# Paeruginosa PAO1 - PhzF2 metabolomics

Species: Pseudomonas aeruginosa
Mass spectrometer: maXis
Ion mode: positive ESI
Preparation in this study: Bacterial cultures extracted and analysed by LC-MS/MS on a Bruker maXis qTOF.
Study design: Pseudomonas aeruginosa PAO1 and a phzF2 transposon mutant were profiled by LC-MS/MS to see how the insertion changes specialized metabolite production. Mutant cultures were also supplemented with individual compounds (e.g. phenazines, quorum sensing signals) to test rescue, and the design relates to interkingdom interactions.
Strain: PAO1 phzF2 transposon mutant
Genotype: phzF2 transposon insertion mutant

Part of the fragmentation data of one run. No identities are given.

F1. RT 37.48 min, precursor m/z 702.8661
158.9642:29 226.9513:100 227.9591:5 228.9532:6 294.9391:17 362.9256:32 430.9111:9 498.9064:5

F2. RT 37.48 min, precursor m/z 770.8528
138.0520:4 158.9628:26 200.9505:10 207.0392:5 226.9512:100 227.9550:9 228.9992:4 239.0961:6 294.9392:14 295.9379:7 314.1016:6 325.2752:5 362.9260:47 364.9232:5 421.2213:5 430.9172:18 431.9224:5 472.8905:4 498.9149:7 702.8718:4

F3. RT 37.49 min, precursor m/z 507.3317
99.0429:2 171.0598:2 186.0908:2 199.0915:2 230.1167:2 276.9299:2 507.3282:100

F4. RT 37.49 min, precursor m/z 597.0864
158.9643:5 200.9503:3 226.9523:9 325.2104:3 362.9392:2 430.9096:6 577.0917:2 594.3607:3 595.3759:18 597.0815:100

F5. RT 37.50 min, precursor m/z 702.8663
158.9652:16 226.9512:100 294.9358:18 362.9246:16 430.9165:9

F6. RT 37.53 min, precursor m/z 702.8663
99.0806:5 155.1799:4 158.9646:19 226.8887:5 226.9511:100 227.2033:5 227.9561:17 279.1216:4 294.9401:24 295.9384:6 362.9249:16 378.1685:5 416.2814:5 430.9151:8 498.9059:7 659.2631:4

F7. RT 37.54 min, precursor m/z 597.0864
158.9656:9 197.0123:3 223.0620:4 226.9495:12 278.8955:3 340.3606:3 362.9161:4 457.1370:3 595.3790:17 597.0839:100

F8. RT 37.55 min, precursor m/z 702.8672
158.9653:19 226.9504:100 294.9367:17 362.9254:28 430.9171:12 498.9020:4

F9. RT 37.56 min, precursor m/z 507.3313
147.0794:2 149.1339:3 172.0702:3 213.0644:2 303.8948:3 381.1989:2 382.1880:2 421.2145:2 437.2369:3 438.2327:3 471.7376:2 473.2049:3 507.3286:100

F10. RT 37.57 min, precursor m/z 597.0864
90.9735:7 158.9657:6 200.9612:5 226.9559:9 282.1822:7 354.1095:8 577.1108:5 595.3826:38 597.0849:100

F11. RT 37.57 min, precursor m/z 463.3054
111.0411:3 186.0824:3 200.0996:2 226.9523:2 329.2491:3 337.1546:3 393.2152:2 406.2359:3 463.3027:100

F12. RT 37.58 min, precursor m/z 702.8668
158.9622:7 226.9517:100 227.9559:9 294.9404:22 295.9458:6 362.9279:18 363.9294:5 430.9125:13 494.1195:4

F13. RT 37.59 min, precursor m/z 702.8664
158.9646:24 226.9517:100 294.9406:15 295.9480:5 362.9302:23 392.9970:4 430.9178:12 498.9020:7

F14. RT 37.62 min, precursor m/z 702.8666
158.9639:20 226.9512:100 294.9411:13 295.9480:4 362.9272:17 363.9215:7 430.9162:12 498.9039:4

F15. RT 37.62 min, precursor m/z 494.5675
120.9852:4 158.9643:12 226.9522:13 270.3322:5 343.2135:4 356.2201:5 494.5648:100

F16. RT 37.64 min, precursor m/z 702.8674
158.9636:18 226.9515:100 227.9574:5 294.9411:8 362.9264:13 430.9117:5

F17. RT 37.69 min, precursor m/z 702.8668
158.9652:10 226.9517:100 227.9536:9 294.9399:18 362.9263:22 430.9148:12

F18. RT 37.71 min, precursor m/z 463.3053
116.0734:3 127.0407:3 135.1215:3 156.0780:2 158.9676:2 186.0873:7 199.0934:4 215.0878:2 226.9548:3 227.0262:2 272.2150:3 337.1597:4 338.1715:2 377.1908:2 393.2038:5 394.2038:3 460.3268:2 463.3023:100

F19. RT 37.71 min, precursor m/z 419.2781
142.0562:7 155.0721:4 171.0613:4 173.1128:4 184.0760:3 199.0774:4 200.0990:4 203.0443:4 221.0425:4 221.0767:4 264.2697:4 265.1037:4 283.2242:3 289.1459:5 293.1365:13 321.1471:6 417.3243:4 419.2769:100

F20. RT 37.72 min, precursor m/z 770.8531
133.0997:6 145.0777:5 158.9635:15 221.0708:5 226.9520:100 227.9546:7 264.2723:6 294.9400:21 299.0621:4 362.9268:47 363.9337:4 430.9139:32 431.9247:7 497.2812:5 498.9106:5 566.8779:6 633.5770:6 635.0092:6

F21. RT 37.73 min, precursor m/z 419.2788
112.0506:4 142.0595:6 146.9818:5 164.9907:3 171.0578:7 185.0673:4 186.0803:4 199.0975:2 203.0420:3 221.0527:6 264.2679:5 293.1379:14 294.1442:6 321.1436:6 333.1585:3 334.1840:3 348.1925:4 417.3044:2 419.2770:100

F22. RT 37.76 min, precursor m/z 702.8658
158.9651:14 226.9527:100 227.9565:5 294.9411:30 362.9289:28 363.9335:7 430.9176:9

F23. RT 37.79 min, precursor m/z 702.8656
158.9631:13 226.9516:100 227.9567:7 294.9391:10 362.9274:21 430.9161:11

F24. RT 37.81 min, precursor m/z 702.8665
158.9645:26 201.1255:4 226.9524:100 227.9547:9 294.9370:10 362.9265:23 363.9291:4 430.9126:12

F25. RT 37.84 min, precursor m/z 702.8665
158.9670:12 226.9510:100 227.9531:8 294.9420:17 362.9303:21 363.9382:4 430.9176:8

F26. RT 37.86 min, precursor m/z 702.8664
158.9658:23 165.1719:4 176.9775:4 226.9518:100 227.9567:5 254.9500:4 294.9381:17 362.9280:18 363.9335:5 430.9100:12 498.9051:4

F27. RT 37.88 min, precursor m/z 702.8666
158.9648:31 226.9518:100 227.9544:9 294.9405:18 362.9268:27 363.9272:7 364.9303:4 430.9092:19 498.9119:5

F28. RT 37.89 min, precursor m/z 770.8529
158.9639:21 226.7387:4 226.9519:100 270.9745:4 294.9403:20 362.9263:41 363.9333:6 364.9241:8 430.9153:26 498.9099:16 633.5869:11

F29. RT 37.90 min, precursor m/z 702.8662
158.9646:14 226.9519:100 227.9580:6 294.9389:14 362.9295:12 430.9126:7

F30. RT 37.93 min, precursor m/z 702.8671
135.0081:5 158.9634:14 226.9518:100 227.9572:6 294.9389:21 362.9256:17 430.9199:10 498.9034:4

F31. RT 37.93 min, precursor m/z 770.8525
158.9637:8 226.9525:100 227.9571:9 239.0944:6 294.9394:14 362.9258:36 363.9372:8 430.9138:21 498.8971:8 566.8843:4

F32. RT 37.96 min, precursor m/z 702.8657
158.9640:21 226.9524:100 227.9551:9 294.9386:9 362.9244:22 430.9105:14 498.8982:6

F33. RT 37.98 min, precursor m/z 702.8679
158.9619:21 226.9525:100 227.9558:6 294.9402:19 362.9284:18 430.9111:10

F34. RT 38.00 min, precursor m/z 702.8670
158.9641:17 226.9512:100 227.9549:7 294.9412:17 362.9266:33 430.9127:13

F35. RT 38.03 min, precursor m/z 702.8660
158.9640:16 226.9512:100 227.9520:4 294.9359:13 362.9274:17 409.2896:4 430.9165:5

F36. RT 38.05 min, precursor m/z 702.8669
158.9633:14 226.9507:100 227.9514:8 228.9545:4 294.9393:26 362.9273:31 363.9358:5 409.2862:5 430.9123:6

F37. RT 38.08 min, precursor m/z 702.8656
158.9639:27 226.9506:100 227.9542:8 228.9529:4 242.9241:5 294.9424:20 315.1007:7 362.9250:19 363.9326:7 429.0835:5 430.9126:10 498.9111:5 555.3395:4 556.3499:5

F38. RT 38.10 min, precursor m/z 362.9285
109.0990:8 119.0856:9 135.1148:8 158.9650:100 160.0301:8 161.0217:7 226.9530:17 227.9563:7 249.1071:7 273.1447:7 297.2290:7 327.2721:6 361.1952:16 361.2396:11 361.2746:9

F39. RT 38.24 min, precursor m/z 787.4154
117.0911:6 147.0461:11 177.1096:4 178.1140:4 191.0666:8 195.0052:5 200.9616:5 226.9533:21 228.2023:4 242.9261:7 289.6839:5 310.9139:8 362.9236:4 379.1898:4 480.2737:5 546.3597:5 670.1976:4 719.5118:5 723.3864:17 723.8225:4 724.3870:7 787.4119:100

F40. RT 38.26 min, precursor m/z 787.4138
119.0381:4 133.0891:5 147.0464:17 148.0519:4 184.0707:5 191.0745:6 208.0056:5 226.9523:8 235.1024:5 279.1224:4 310.8781:4 310.9177:4 362.9267:4 378.9023:13 406.9557:5 421.2223:4 447.8966:4 525.2277:5 603.5463:5 723.3936:19 724.3970:4 787.4159:100

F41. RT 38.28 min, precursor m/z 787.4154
147.0484:9 158.9628:8 185.1298:7 198.9856:7 208.0004:7 235.1039:11 242.9243:11 294.9339:8 299.1319:7 323.1530:7 362.9282:11 380.9162:7 386.2202:9 430.9109:9 525.2291:15 585.3113:8 603.5264:14 604.5381:7 723.3914:15 724.3862:11 745.3714:10 787.4165:100

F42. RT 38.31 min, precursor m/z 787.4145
147.0496:7 149.0472:7 150.0466:7 158.9666:11 191.0739:7 202.1111:6 208.0050:7 217.0867:7 226.9524:14 242.9286:14 265.9641:7 294.7630:7 294.9364:8 362.9364:9 378.9093:6 413.3585:7 430.9074:18 525.2314:6 649.5849:7 723.3967:13 745.3412:7 787.4137:100

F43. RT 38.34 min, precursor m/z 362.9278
90.9774:7 149.0268:8 158.8253:9 158.9642:100 159.9689:6 217.1219:8 226.9493:9 227.9478:13 243.1070:9 361.2142:7 361.2397:7 361.2740:5 361.3585:9

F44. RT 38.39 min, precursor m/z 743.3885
122.0400:5 133.0884:6 147.0461:14 149.0450:8 158.9650:10 185.1923:5 191.0777:12 207.1202:5 226.9492:12 228.9580:5 242.9236:11 265.9582:6 270.9853:14 279.1295:7 309.2830:6 336.9208:8 374.8943:5 430.9211:6 542.3378:5 579.5870:6 741.4594:9 743.3907:100

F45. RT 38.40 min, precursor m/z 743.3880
90.9844:3 104.0221:3 106.9547:3 118.0966:3 133.0870:5 147.0477:15 149.0452:3 158.9686:5 188.1182:3 192.0797:6 200.9557:5 205.1220:3 219.0958:4 226.9528:8 236.1004:3 242.9159:4 265.9639:11 270.9856:5 294.9478:3 337.1057:3 558.8617:3 743.3892:100

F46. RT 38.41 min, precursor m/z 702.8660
158.9655:14 226.9530:100 228.9534:5 294.9401:18 315.1036:4 362.9259:21 409.2958:5 430.9145:11

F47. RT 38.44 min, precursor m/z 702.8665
158.9645:14 226.9518:100 227.9563:7 294.9391:15 362.9263:20 430.9167:12

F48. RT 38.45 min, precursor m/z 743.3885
117.0958:2 147.0474:6 148.0477:4 158.9654:2 174.9415:2 177.1122:3 191.0723:3 200.9501:2 226.9524:6 235.0989:2 239.0945:3 265.2558:2 265.9628:3 270.9796:4 336.9238:3 404.9172:4 430.9087:2 446.8854:3 498.9046:2 541.3145:3 741.4784:4 743.3845:100

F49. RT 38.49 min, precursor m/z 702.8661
158.9638:20 226.9515:100 294.9370:13 356.0755:4 362.9283:17 372.1106:5 430.9117:11

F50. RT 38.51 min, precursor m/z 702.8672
158.9645:22 226.9523:100 227.9551:6 294.9398:15 362.9281:24 371.1105:6 430.9121:16 699.3571:8

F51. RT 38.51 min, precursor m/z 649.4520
111.0184:3 153.0030:3 158.9642:8 210.1206:5 226.9515:14 242.9231:6 243.9433:4 265.9676:4 296.2869:3 297.2781:3 306.9015:4 309.9926:3 310.2757:4 310.9099:3 327.1104:3 333.1873:3 369.3121:3 370.3101:3 449.1716:3 647.3979:2 649.4501:100

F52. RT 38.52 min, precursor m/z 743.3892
115.0803:3 147.0500:9 148.0484:3 183.1761:3 200.9531:8 226.9537:7 242.9324:4 246.0009:3 265.9657:6 266.1416:3 270.9801:13 277.1194:3 281.1357:3 283.0493:3 310.9140:3 332.9193:3 336.9239:4 362.9284:3 386.0870:4 430.9189:4 541.3254:3 743.3857:100

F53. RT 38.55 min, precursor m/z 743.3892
149.0543:5 173.1211:5 191.0717:5 200.9560:8 226.9526:32 235.0997:6 236.0977:5 265.9672:11 270.9746:15 288.9810:5 321.1646:5 329.2504:5 329.3009:5 336.9246:6 337.9117:5 362.9354:5 378.9041:6 404.9156:10 430.9129:7 437.2836:7 560.3366:5 743.3860:100

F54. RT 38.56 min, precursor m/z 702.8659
158.9660:21 226.9520:100 227.9584:5 294.9408:13 362.9274:25 430.9167:10 498.8935:5 699.3611:23 700.3592:23

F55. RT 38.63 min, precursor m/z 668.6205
100.0845:5 121.0156:5 138.0531:5 158.9651:18 186.0771:5 226.9511:31 227.9555:5 282.2794:6 283.2622:18 284.2698:7 294.9399:5 309.2777:5 311.2951:46 362.9280:16 366.1415:6 429.0872:4 430.9115:20 498.9016:8 566.8801:8 634.8724:4 665.7364:4 668.6210:100

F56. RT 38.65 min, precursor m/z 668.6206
138.0588:4 158.9637:6 204.0855:4 226.2090:3 226.9521:24 227.9515:3 256.9537:3 283.2629:19 284.2662:5 294.9377:7 311.2948:17 312.2951:7 325.9744:3 362.9288:6 430.0939:4 430.9152:10 498.9022:8 566.8928:4 644.5944:5 665.5734:5 666.5781:4 668.6188:100

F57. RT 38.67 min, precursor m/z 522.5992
134.9996:2 166.0600:2 177.0907:4 186.0831:2 200.9564:2 226.9519:2 227.2066:2 252.8781:3 270.3149:6 321.2002:2 334.1501:2 390.2903:2 399.1721:2 434.9001:2 491.4025:2 519.2875:3 520.3756:2 522.5974:100

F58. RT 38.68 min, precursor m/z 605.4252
129.9862:2 158.9623:2 168.0002:2 179.9955:2 197.9783:5 200.9553:5 226.9553:5 265.9670:6 266.9580:2 300.9761:1 570.4260:2 603.4081:5 605.4233:100

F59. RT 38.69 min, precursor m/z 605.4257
107.9515:2 128.9550:2 129.9888:2 158.9637:4 177.0353:2 177.0856:2 179.0012:2 200.9559:3 226.9543:4 230.0108:3 239.0944:2 249.0783:2 265.9595:2 269.0875:2 298.2781:2 299.0616:2 301.2200:2 430.9146:2 602.5007:2 603.3815:3 603.4208:2 605.4235:100

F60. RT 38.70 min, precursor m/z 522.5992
95.0897:3 135.0035:3 177.0920:2 178.0985:2 191.1452:2 226.9506:5 270.3106:2 296.3331:2 421.2163:3 455.1873:2 478.1925:2 506.2377:3 517.9501:2 519.3604:2 520.3104:2 522.5955:100
